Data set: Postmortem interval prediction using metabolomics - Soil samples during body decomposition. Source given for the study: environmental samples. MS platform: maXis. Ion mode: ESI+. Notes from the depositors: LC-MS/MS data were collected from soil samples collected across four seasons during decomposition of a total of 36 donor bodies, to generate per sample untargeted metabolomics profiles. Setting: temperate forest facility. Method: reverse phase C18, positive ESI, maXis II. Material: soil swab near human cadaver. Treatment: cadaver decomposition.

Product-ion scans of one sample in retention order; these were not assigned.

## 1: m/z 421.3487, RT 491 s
strong (>30%): 133.095 140.115 141.121 158.994 159.108 173.128 175.139 178.141 180.987 191.179 201.153 203.162 229.195 237.048 241.195 243.205 257.225 277.208 278.062 324.282 349.178 358.312 367.163 404.355
medium (5-30%): 209.120 245.182 274.227 293.113 297.248 309.263 311.115 325.278 341.292 357.199 402.330 406.389

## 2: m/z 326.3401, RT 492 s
strong (>30%): 326.341
medium (5-30%): 256.259
weak (<5%): 109.097 125.115 131.065 170.140 171.110 187.150 203.130 228.199 256.205 257.267 268.267 275.262 285.267 291.187 296.297 299.178 310.190

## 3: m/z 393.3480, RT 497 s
strong (>30%): 83.082 143.079 159.116 205.194 277.202
medium (5-30%): 81.050 89.052 125.056 131.074 140.137 149.113 153.152 155.086 175.149 198.133 201.134 207.163 217.100 227.182 235.137 241.194 253.180 271.184 292.197 295.219 295.247 296.231 299.291 311.243 333.319 359.225 377.339 377.374 389.395 390.970 391.314

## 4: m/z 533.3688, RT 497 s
strong (>30%): 95.082 101.075 133.092 195.099 197.137 216.769 217.081 233.070 234.174 247.241 251.111 260.117 262.225 277.148 282.275 339.269 343.289 405.330 459.357 491.318 497.449 531.346 531.391
medium (5-30%): 175.101 185.105 195.076 196.077 241.198 252.213 253.125 278.286 402.325 419.305 487.386 499.447 530.300

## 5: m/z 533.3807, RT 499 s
strong (>30%): 533.385
medium (5-30%): 109.104 135.113 149.018 149.093 173.094 185.157 187.160 195.101 203.082 215.130 220.171 251.118 256.193 261.202 265.252 271.249 277.161 293.136 325.158 337.210 478.345 531.370 531.490
weak (<5%): 177.088 177.133 195.068 206.051 207.145 210.158 299.220 433.256 468.364 476.468 515.943 530.390

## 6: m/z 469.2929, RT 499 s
strong (>30%): 469.291
medium (5-30%): 239.112 467.353
weak (<5%): 97.091 110.097 133.079 139.083 145.029 169.070 179.110 192.131 200.158 201.161 245.147 265.171 265.241 265.266 269.224 292.252 295.227 299.156 314.263 323.249 401.313 411.310 418.320 437.423 449.282 450.383 451.426 462.548 466.336 467.056 467.163 467.243

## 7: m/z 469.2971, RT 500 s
strong (>30%): 469.291
medium (5-30%): 95.082 97.107 107.085 149.133 167.115 189.144 190.178 209.182 215.071 233.161 233.194 251.196 263.205 279.240 301.154 319.265 325.231 327.244 339.036 341.301 375.325 380.163 425.402 427.365 428.352 451.373 463.259 466.309 467.361
weak (<5%): 124.082 135.120 254.272 419.367 449.399 450.416

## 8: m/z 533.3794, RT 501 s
strong (>30%): 141.165 149.079 163.151 169.108 173.096 176.118 177.041 193.113 195.072 200.123 206.161 222.070 235.105 241.189 248.115 259.178 261.217 277.151 282.270 291.172 299.291 305.108 318.290 333.175 338.296 376.343 413.346 429.335 493.257 515.441 516.449 518.434 531.368 531.401
medium (5-30%): 298.238 518.353

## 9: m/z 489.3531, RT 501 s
strong (>30%): 233.114 234.120
medium (5-30%): 156.085 173.128 175.047 194.121 195.096 211.112 217.049 252.197 303.219 304.221 307.190 312.292 317.190 330.234 332.256 353.247 379.230 395.364 401.309 411.358 411.413 427.283 444.998 469.359 469.390 486.339 487.316 487.368 487.405

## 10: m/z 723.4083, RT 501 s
strong (>30%): 96.094 129.015 236.146 337.078 337.109 387.257 395.281 649.377 667.330 706.567 707.578 708.570 719.544 720.436 721.473
medium (5-30%): 117.075 134.043 161.067 175.126 176.155 191.123 233.149 265.141 269.142 284.247 309.186 364.272 417.107 442.360 445.253 457.261 479.298 481.136 553.209 567.370 611.242

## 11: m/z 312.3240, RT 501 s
strong (>30%): 312.321
medium (5-30%): 102.097
weak (<5%): 83.067 88.058 88.078 105.035 149.068 157.090 182.126 255.206 267.235 279.208 293.211 296.198

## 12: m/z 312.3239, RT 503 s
strong (>30%): 139.115 149.055 169.091 189.116 204.152 211.077 227.074 240.137 254.145 270.276 275.187 277.186

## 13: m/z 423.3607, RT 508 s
strong (>30%): 82.988 95.089 107.085 109.100 111.113 125.124 133.094 135.111 137.103 139.107 163.111 179.151 180.986 203.179 219.191 232.202 243.182 245.221 253.259 255.165 257.222 287.238 327.235 333.222 349.177 367.196 368.188 391.369 404.280 405.280 407.354 407.387 408.360 409.347 421.188 421.353

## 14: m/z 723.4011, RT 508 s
strong (>30%): 443.085 521.271 555.178 667.334 706.555 708.526
medium (5-30%): 131.165 153.058 203.145 227.239 236.125 236.149 276.265 287.022 290.084 337.158 418.436 435.227 437.243 460.281 499.115 521.228 522.259 538.209 546.478 594.279 611.258 612.253 664.335 668.304 669.305 706.487 720.497 721.401 721.446 721.502

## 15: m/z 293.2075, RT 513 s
strong (>30%): 95.046 179.107 277.209 293.206
medium (5-30%): 141.082 147.119 151.075 151.910 177.119 179.140 183.133 210.116 263.241 275.186 278.298 291.195 291.223

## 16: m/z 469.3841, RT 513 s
strong (>30%): 469.378
medium (5-30%): 161.130 167.145 177.062 179.110 205.162 262.111 307.305 429.371 448.417 466.360 466.421 467.290 467.366
weak (<5%): 185.194 256.174 261.101 267.260 306.324 352.275 376.373 449.162 449.306 451.370 451.433 452.376 453.388 467.716

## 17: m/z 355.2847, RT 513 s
strong (>30%): 355.286
medium (5-30%): 185.178 209.206 222.050 228.120 239.212 263.051 270.195 312.311 337.272 353.191 353.272 353.316

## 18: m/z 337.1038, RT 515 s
strong (>30%): 337.102
weak (<5%): 100.072 111.078 111.118 137.134 184.169 217.148 220.180 247.236 282.284 291.309 293.135 296.292 321.294 335.172 335.257

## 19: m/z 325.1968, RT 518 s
strong (>30%): 138.949 181.085 183.006 213.177 229.748 260.246 269.108 271.203 283.239 307.237 323.170 323.199 323.229
medium (5-30%): 307.154

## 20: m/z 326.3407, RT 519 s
strong (>30%): 326.343
medium (5-30%): 99.116 145.108 147.104 169.154 193.157 207.201 269.125 307.224

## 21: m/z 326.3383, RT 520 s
strong (>30%): 326.335
medium (5-30%): 79.058 115.898 156.990 165.111 185.099 243.170 283.224 290.201 309.182

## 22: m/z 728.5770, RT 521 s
strong (>30%): 276.266 548.503 685.423 686.435 710.556 711.550
medium (5-30%): 87.046 101.043 101.067 163.152 175.135 212.156 249.184 272.168 272.243 277.270 294.265 330.242 336.290 347.306 350.321 368.321 530.468 530.497 531.500 533.509 549.499 567.527 687.450 707.550 710.472 712.496 712.562 725.530 725.594 726.612

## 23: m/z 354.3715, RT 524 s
strong (>30%): 354.367
medium (5-30%): 153.154 183.114 191.044 193.160 196.891 222.046 230.238 230.994 284.251 284.296 285.230 310.304 352.205 352.232 352.359
weak (<5%): 300.293

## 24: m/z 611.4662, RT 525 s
strong (>30%): 423.357 424.372
medium (5-30%): 117.070 139.111 149.102 169.051 170.115 184.088 188.143 190.107 195.084 209.101 219.183 255.213 264.239 271.163 277.176 279.234 285.209 289.157 295.184 298.249 327.212 339.248 347.252 377.367 381.324 423.282 424.309 425.357 442.307 540.432 592.476 608.489 609.436 609.474

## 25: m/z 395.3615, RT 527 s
strong (>30%): 393.319 395.360
medium (5-30%): 85.088 93.074 97.105 127.039 133.091 138.137 139.095 139.116 139.149 145.103 157.089 157.107 158.095 159.099 159.123 160.116 166.161 185.128 189.134 191.133 211.108 222.232 227.143 251.134 256.211 267.176 268.201 281.209 297.265 313.295 337.272 339.310 375.323 377.246

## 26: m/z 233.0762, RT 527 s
strong (>30%): 233.075
medium (5-30%): 185.893

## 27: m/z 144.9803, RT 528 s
strong (>30%): 144.984
medium (5-30%): 121.956 121.978 131.965

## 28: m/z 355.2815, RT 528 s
strong (>30%): 355.285
medium (5-30%): 111.102 111.113 123.080 125.126 199.129 207.144 222.061 284.283 310.317 353.243 353.294 353.340

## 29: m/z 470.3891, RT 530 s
strong (>30%): 429.376
medium (5-30%): 95.088 97.096 107.067 123.068 137.096 143.082 165.170 177.128 177.170 189.138 195.110 215.141 215.172 217.165 218.158 231.168 239.190 243.152 253.193 342.301 411.319 411.364 428.359 429.272 430.371 431.369 436.427 447.326 447.379 452.353 468.383
weak (<5%): 199.155 202.122 285.254 429.184

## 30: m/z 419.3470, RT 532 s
strong (>30%): 419.343
medium (5-30%): 107.080 109.099 163.059 181.060 217.814 339.253 400.372 401.349 417.264 417.379
weak (<5%): 149.017 196.138 227.190 231.199 281.159 293.166 349.277 377.385 403.296 403.336 416.189 417.310

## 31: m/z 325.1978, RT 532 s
strong (>30%): 171.104 325.196
medium (5-30%): 138.070 150.096 173.124 294.217 307.242 323.246 323.314

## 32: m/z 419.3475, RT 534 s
strong (>30%): 419.351
medium (5-30%): 274.232
weak (<5%): 163.097 189.162 196.157 199.148 204.179 217.157 217.193 218.143 219.184 231.176 245.239 247.221 252.718 265.250 267.131 281.153 341.349 361.321 400.331 401.299 417.175 417.227 417.303

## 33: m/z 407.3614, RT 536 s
strong (>30%): 161.135 203.183 217.196 255.223 407.360
medium (5-30%): 81.067 91.052 95.084 121.102 135.081 137.093 139.046 147.120 165.119 176.150 187.119 188.043 191.184 205.183 219.219 242.196 253.183 254.158 256.137 269.193 270.240 279.234 287.270 295.234 296.205 323.231 323.278 340.241 347.286 389.339 405.121

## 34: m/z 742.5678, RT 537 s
strong (>30%): 262.252 562.515 724.565
medium (5-30%): 175.131 236.143 250.246 263.249 280.260 281.253 300.288 456.349 544.416 544.503 545.484 545.517 562.388 563.520 580.542 581.529 724.416 724.477 725.460 725.523 725.581 739.565 740.557 742.572
weak (<5%): 175.018 243.113 251.254 323.212 343.221 374.170 546.506 580.515 726.569

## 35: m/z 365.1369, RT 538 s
strong (>30%): 93.072 133.109 145.101 151.159 163.148 177.126 195.175 199.101 213.135 221.216 239.182 241.204 243.101 243.172 273.254 301.283 319.335 349.367 363.307
medium (5-30%): 331.327

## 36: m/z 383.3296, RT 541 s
strong (>30%): 121.063 383.329
medium (5-30%): 97.095 107.073 109.098 122.074 135.084 143.085 147.062 151.149 159.122 167.165 167.186 173.088 173.128 175.112 181.102 203.145 213.164 217.148 221.227 243.172 248.211 249.253 258.198 260.234 269.224 274.251 281.109 366.354 381.326
weak (<5%): 201.094 235.234

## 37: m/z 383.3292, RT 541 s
strong (>30%): 95.072 111.111 121.046 121.060 161.098 175.109 381.314 381.344 383.332
medium (5-30%): 81.070 109.105 117.968 121.105 122.062 125.126 139.139 139.148 142.044 149.136 152.165 161.136 167.165 173.085 179.182 215.142 217.147 231.152 231.163 249.257 255.212 262.267 274.226 283.207 365.182 365.227 366.363

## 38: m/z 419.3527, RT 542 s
strong (>30%): 137.126 141.055 153.021 153.053 163.071
medium (5-30%): 100.084 149.016 187.096 205.144 239.148 265.181 278.058 357.300 358.236 371.384 377.310 379.307 400.323 400.343 416.910 417.269

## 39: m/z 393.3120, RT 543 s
strong (>30%): 393.308
medium (5-30%): 107.063 109.098 117.034 119.089 133.097 141.156 145.094 145.116 159.107 173.072 173.128 175.102 175.143 181.101 185.136 188.149 192.188 200.154 207.205 214.179 215.114 226.128 226.170 227.145 235.228 241.160 251.165 253.157 267.179 268.178 269.190 283.238 335.276 377.363 378.349

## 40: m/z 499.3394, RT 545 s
strong (>30%): 499.338
weak (<5%): 97.100 153.102 153.125 158.155 161.118 163.072 166.136 183.132 185.157 188.097 197.153 215.163 220.112 227.147 241.162 249.175 270.250 297.237 317.180 321.311 345.265 351.290 450.132 460.784 463.319 465.382 478.428 479.415 480.428 481.411 483.411 496.346 496.414 497.330 497.381
